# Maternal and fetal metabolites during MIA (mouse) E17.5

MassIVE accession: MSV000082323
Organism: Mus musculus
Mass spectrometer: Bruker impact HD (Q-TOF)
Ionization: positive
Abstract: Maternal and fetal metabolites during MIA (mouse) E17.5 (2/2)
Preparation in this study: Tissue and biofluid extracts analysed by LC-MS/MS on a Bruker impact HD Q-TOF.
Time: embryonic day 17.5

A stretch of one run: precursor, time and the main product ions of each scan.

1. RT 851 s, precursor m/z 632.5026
+++ (above 33% of base peak) at m/z 632.5015 217.1426 216.1378 201.1156.
++ (8-33%) at m/z 630.4915 616.4651 416.3579 415.3576 349.1702 202.1195 151.0750.
+ (below 8%) at m/z 617.4829 615.4613 577.4363 576.4372 414.3852 366.2068 338.1730 324.1533 309.1384 218.1536 205.1204 203.1257 202.0870 189.1276 188.1065 173.0834 150.0928.

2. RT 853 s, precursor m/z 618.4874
+++ (above 33% of base peak) at m/z 618.4891.
++ (8-33%) at m/z 616.4710 615.5439 604.4786 602.4502 406.2405 308.1246 294.1112.
+ (below 8%) at m/z 616.5558 603.4827 603.4464 602.5958 600.4531 573.3791 519.3558 460.2849 420.2501 406.2693 378.2075 364.1858 350.1750 336.1578 322.1395 309.1306 295.1167 292.1368 234.1509 101.0624.

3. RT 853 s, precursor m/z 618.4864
+++ (above 33% of base peak) at m/z 618.4880.
++ (8-33%) at m/z 616.4705 615.5359 308.1304 294.1129.
+ (below 8%) at m/z 603.4561 602.4582 490.3405 476.3156 448.2781 434.2652 420.2558 407.2426 393.2224 392.2246 379.2119 364.1900 350.1669 337.1645 336.1600 322.1378 309.1281 295.1175 292.1282 202.1232 188.1064 147.0820 87.0474.

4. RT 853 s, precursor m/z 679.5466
+++ (above 33% of base peak) at m/z 679.5471 537.4911.
++ (8-33%) at m/z 677.4046 538.4962.
+ (below 8%) at m/z 677.9492 677.5345 677.4772 676.5334 676.4706 675.9504 675.1377 663.4821 662.6095 622.5622 495.2704 462.2605 439.2864 409.9461 369.3567 365.2518 353.3323 324.2271 293.1850 272.1590 239.2394 231.1731 176.1398 149.0975.

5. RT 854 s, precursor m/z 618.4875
+++ (above 33% of base peak) at m/z 618.4883.
++ (8-33%) at m/z 308.1283 294.1150.
+ (below 8%) at m/z 616.4673 615.5772 615.5355 604.4728 603.4639 602.4534 504.3389 448.2900 434.2657 420.2556 407.2423 406.2394 392.2298 378.2085 364.1929 350.1797 322.1447 309.1286 295.1163 293.1076 292.1332 282.1124 280.0926 188.1077 174.0928.

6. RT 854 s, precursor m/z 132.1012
+++ (above 33% of base peak) at m/z 132.1002.
++ (8-33%) at m/z 121.9647 120.0226 111.0208 88.0050 86.0947.

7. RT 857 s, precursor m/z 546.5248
+++ (above 33% of base peak) at m/z 280.2631.
++ (8-33%) at m/z 546.5228 281.2654.

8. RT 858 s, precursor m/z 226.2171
+++ (above 33% of base peak) at m/z 226.2135 185.2090.
++ (8-33%) at m/z 213.0442 184.9852 184.2033 179.9761 163.9612 161.9633 145.9563 143.9549 141.0013 139.9859 137.9877 127.9756 119.9746 118.9734 117.9797 100.1114 83.0817 78.9120.
+ (below 8%) at m/z 201.9673 167.1411 166.8683 165.1646.

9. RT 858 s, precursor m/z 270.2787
+++ (above 33% of base peak) at m/z 270.2810.
++ (8-33%) at m/z 268.2640.
+ (below 8%) at m/z 254.2480 235.1689 225.1116 220.2217 183.1109 180.0689 138.0803.

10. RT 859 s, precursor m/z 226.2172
+++ (above 33% of base peak) at m/z 226.2157.
++ (8-33%) at m/z 184.9829 184.2055 139.9867 117.9785 114.9608.
+ (below 8%) at m/z 185.9818 163.9574 161.9663 145.9532 135.9884 134.0933 132.9651 119.9757.

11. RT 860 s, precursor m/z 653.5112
+++ (above 33% of base peak) at m/z 653.5118.
+ (below 8%) at m/z 651.5464 651.4991 650.5710 650.4915 649.5732 632.4845 621.4335 586.9370 527.8680 458.8094 447.2858 438.2806 409.2669 409.0351 391.2512 357.8876 299.8821 296.1990 235.1636 233.1583 205.1043 202.1193 196.8481 195.1056 175.1313 117.0851 101.0970.

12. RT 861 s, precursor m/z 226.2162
+++ (above 33% of base peak) at m/z 184.9862 184.2053 144.9734 143.9562 143.1184 117.9790.
++ (8-33%) at m/z 207.1859 185.1044 183.0915 179.9855 169.0049 139.9857 130.0906 125.0695 116.9746 97.0987 86.0637.

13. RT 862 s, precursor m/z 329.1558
+++ (above 33% of base peak) at m/z 327.3827 327.2011 327.1640 288.6894 283.1618 269.2606 263.8883 259.1369 258.8829 207.1283 133.0817 124.0943 121.0640.

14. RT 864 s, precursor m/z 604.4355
+++ (above 33% of base peak) at m/z 604.4344 602.4543 601.5616.
++ (8-33%) at m/z 602.5663 577.4435 576.4404 402.3520 176.0715 174.0950.
+ (below 8%) at m/z 564.8955 562.4270 561.4088 544.4103 538.5577 432.2605 403.3547 323.1451 321.1349 320.1750 309.1496 300.3100 282.2753 281.3009 203.0948 202.0866 188.0731 187.0641 161.0897.

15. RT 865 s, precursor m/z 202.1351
+++ (above 33% of base peak) at m/z 202.1367 120.0566.
++ (8-33%) at m/z 177.9830 173.1037 159.9683 157.9767 133.9892 133.9730.
+ (below 8%) at m/z 143.9660 136.1538 121.0618.

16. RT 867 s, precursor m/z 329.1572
+++ (above 33% of base peak) at m/z 329.1587.
++ (8-33%) at m/z 312.0820 223.1040 207.1248.
+ (below 8%) at m/z 327.1849 327.1411 314.0757 301.1703 265.8893 263.8804 262.8916 244.1186 225.1031 213.1115 212.8810 197.0648 147.0517 123.0436.

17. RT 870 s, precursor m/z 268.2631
+++ (above 33% of base peak) at m/z 268.2605.
++ (8-33%) at m/z 227.2569 226.2515 210.1104 113.1348 111.1175 97.0970 86.0981.
+ (below 8%) at m/z 249.1077 234.9693 228.2354 226.2144 209.2109 208.1068 170.1929 163.1190 128.1425 80.9433.

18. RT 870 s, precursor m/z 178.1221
+++ (above 33% of base peak) at m/z 178.1188.
++ (8-33%) at m/z 119.0500.
+ (below 8%) at m/z 171.9473 109.0796.

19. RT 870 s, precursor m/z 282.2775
+++ (above 33% of base peak) at m/z 282.2793 240.2710.
++ (8-33%) at m/z 211.1008 202.0992 198.2226 193.2013 149.0934 126.1171 83.0869.
+ (below 8%) at m/z 279.9004 241.2740 238.2533 237.1284 216.9147 122.1003 121.1018.

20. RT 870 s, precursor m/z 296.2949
+++ (above 33% of base peak) at m/z 296.2965.
++ (8-33%) at m/z 254.2831 235.1320 181.9514 159.0639 111.1189 90.9746.
+ (below 8%) at m/z 254.3087 237.1077 225.0563 221.0963 214.2151 213.1384 173.0853 172.0883 159.9677 101.0575 97.0999 83.0876.

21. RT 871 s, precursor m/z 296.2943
+++ (above 33% of base peak) at m/z 296.2934.
++ (8-33%) at m/z 281.1497 257.1166 255.2778 254.2863 249.9591 239.0905 231.0781 223.0869 219.2115 216.1149 178.9888 123.1244 123.0397 101.0603.
+ (below 8%) at m/z 249.1968 236.2385 221.0751 203.1666 172.0845 111.1190 98.1008 96.0664 83.0801.

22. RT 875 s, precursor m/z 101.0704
+++ (above 33% of base peak) at m/z 101.0705.
++ (8-33%) at m/z 98.0066 89.0051.

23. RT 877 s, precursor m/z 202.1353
+++ (above 33% of base peak) at m/z 202.1339 120.0573.
++ (8-33%) at m/z 121.0660.
+ (below 8%) at m/z 179.9751 178.9797 177.9554 161.0949 159.9494 146.0783 145.0741 142.1604 140.1064 135.9937 133.9774 122.0560 107.0732 100.1120.

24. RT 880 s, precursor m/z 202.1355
+++ (above 33% of base peak) at m/z 202.1339 120.0579.
++ (8-33%) at m/z 177.9583 156.9808.
+ (below 8%) at m/z 182.9674 179.9796 178.9566 175.1227 171.9550 159.9826 159.9441 151.9830 137.9621 133.9779 122.0540 102.0916.

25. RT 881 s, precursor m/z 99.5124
+++ (above 33% of base peak) at m/z 98.0074 97.0083 96.0119 87.0035.
++ (8-33%) at m/z 97.0741 90.9465 88.0022 82.9961.

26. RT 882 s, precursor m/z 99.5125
+++ (above 33% of base peak) at m/z 97.0114 96.0092 88.0054 87.0026.
++ (8-33%) at m/z 92.9494 89.0023 82.9973 77.9978.

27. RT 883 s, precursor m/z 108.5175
+++ (above 33% of base peak) at m/z 98.0140 96.0089 87.0051.
++ (8-33%) at m/z 106.0133 94.0667 86.0062 85.9445.
+ (below 8%) at m/z 78.9973.

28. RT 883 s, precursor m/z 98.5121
+++ (above 33% of base peak) at m/z 97.0095 96.0095 87.0042.
++ (8-33%) at m/z 89.0014.
+ (below 8%) at m/z 86.0040 74.9346.

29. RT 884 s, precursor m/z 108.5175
+++ (above 33% of base peak) at m/z 98.0162 96.0096 87.0040.
++ (8-33%) at m/z 99.0107 98.9494 98.0924 97.0115 86.0059 85.9444 80.9355 77.9969.
+ (below 8%) at m/z 90.9504 87.0983.

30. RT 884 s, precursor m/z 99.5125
+++ (above 33% of base peak) at m/z 97.0095 96.0093 87.0038.
++ (8-33%) at m/z 98.0069 88.0044 78.9997.
+ (below 8%) at m/z 90.0084 89.0019 84.9465.

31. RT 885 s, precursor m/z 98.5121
+++ (above 33% of base peak) at m/z 97.0086 96.0098 88.0042 87.0041.
++ (8-33%) at m/z 95.0116 86.0074.
+ (below 8%) at m/z 93.0039 83.0880 74.9556.

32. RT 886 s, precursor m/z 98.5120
+++ (above 33% of base peak) at m/z 97.0095 96.0090 87.0046.
++ (8-33%) at m/z 95.0107 90.9470 88.0238 88.0046 86.0078.
+ (below 8%) at m/z 89.0143 89.0008 88.9543.

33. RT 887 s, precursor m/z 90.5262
+++ (above 33% of base peak) at m/z 87.0044.
++ (8-33%) at m/z 88.0236 88.0055.
+ (below 8%) at m/z 87.0257 82.9977 77.9984.

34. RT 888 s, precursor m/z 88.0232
+++ (above 33% of base peak) at m/z 86.0059.

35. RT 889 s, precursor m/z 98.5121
+++ (above 33% of base peak) at m/z 96.0088 87.0042.
++ (8-33%) at m/z 95.0119 86.0068.
+ (below 8%) at m/z 97.0107 94.0160 91.9457 90.9454 88.0219 86.8829 82.9974 77.9995.

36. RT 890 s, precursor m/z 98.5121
+++ (above 33% of base peak) at m/z 96.0094 87.0041.
++ (8-33%) at m/z 86.0064.
+ (below 8%) at m/z 96.0875 95.0097 90.9456 88.0060 87.0521 77.9983.

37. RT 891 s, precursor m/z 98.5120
+++ (above 33% of base peak) at m/z 96.0097 87.0042.
++ (8-33%) at m/z 95.0111.
+ (below 8%) at m/z 97.0108 90.9465 86.0063 81.8785.

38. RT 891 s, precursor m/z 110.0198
+++ (above 33% of base peak) at m/z 96.0093 87.0043.
++ (8-33%) at m/z 99.0127 98.0150 95.0117 86.0063.
+ (below 8%) at m/z 106.0180 105.0133 99.9481 97.0093 90.9482 89.0091 82.9979 77.9993.

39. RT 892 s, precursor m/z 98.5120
+++ (above 33% of base peak) at m/z 96.0090 87.0043.
+ (below 8%) at m/z 97.0096 95.0124 90.9468 86.0693 86.0071 77.9934.

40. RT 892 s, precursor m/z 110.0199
+++ (above 33% of base peak) at m/z 96.0096 87.0044.
++ (8-33%) at m/z 99.0133 95.0107 86.0058 77.9988.
+ (below 8%) at m/z 108.0191 105.0131 104.0163 99.9483 98.0130 97.0092 90.9469 82.9978 77.0017.

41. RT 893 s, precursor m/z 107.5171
+++ (above 33% of base peak) at m/z 96.0068 86.0071.
++ (8-33%) at m/z 104.0135 87.0037 76.9986.

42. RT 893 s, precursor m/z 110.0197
+++ (above 33% of base peak) at m/z 96.0092 87.0046.
++ (8-33%) at m/z 99.0132 86.0068 77.9989.
+ (below 8%) at m/z 110.0193 108.0173 106.0158 105.0145 99.9480 98.0145 97.0098 95.0117 82.9944.

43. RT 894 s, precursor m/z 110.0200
+++ (above 33% of base peak) at m/z 96.0092 87.0043.
++ (8-33%) at m/z 105.0150 99.0138 95.0128 86.0070 77.9985.
+ (below 8%) at m/z 110.0185 108.0196 99.9476 98.0150 97.0105 90.9475 89.0111 82.9959.

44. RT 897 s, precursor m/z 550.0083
+++ (above 33% of base peak) at m/z 538.5009 526.9913.
++ (8-33%) at m/z 539.4998 539.0010 527.4955 133.9693 115.9592.
+ (below 8%) at m/z 537.5002 537.0054 527.9926 526.5002 525.9969 453.9478 151.9799 131.9745 113.9630 95.0100.

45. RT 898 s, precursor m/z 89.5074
+++ (above 33% of base peak) at m/z 87.0043.
+ (below 8%) at m/z 88.0039 86.0061 77.9979.

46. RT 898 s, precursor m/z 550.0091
+++ (above 33% of base peak) at m/z 538.5007 526.9945.
++ (8-33%) at m/z 539.0039 527.4932 133.9707 115.9597.
+ (below 8%) at m/z 545.9540 540.9910 540.4945 540.0005 539.5111 537.4978 537.0052 529.4950 527.9914 526.4999 525.9943 453.9446 202.9639 184.9521 175.9893 166.9420 151.9792 134.9720 113.9639 95.0107.

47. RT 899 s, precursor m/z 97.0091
+++ (above 33% of base peak) at m/z 87.0047.
++ (8-33%) at m/z 95.0117 90.9479 86.0064.
+ (below 8%) at m/z 77.9993.

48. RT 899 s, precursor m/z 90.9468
+++ (above 33% of base peak) at m/z 87.0045.
++ (8-33%) at m/z 90.9474.
+ (below 8%) at m/z 77.9995.

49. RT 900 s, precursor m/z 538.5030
+++ (above 33% of base peak) at m/z 519.5082 519.0109 510.0089 507.4995.
++ (8-33%) at m/z 528.0165 526.0095 521.2000 516.1456 513.8814 513.7922 513.1298 510.4430 504.2524 496.7453 495.7401 480.4008 475.1175 471.2646 453.9526 433.9566 338.8624 335.1712 324.8796 306.9316 301.9167 282.8827 244.9782 223.0625.
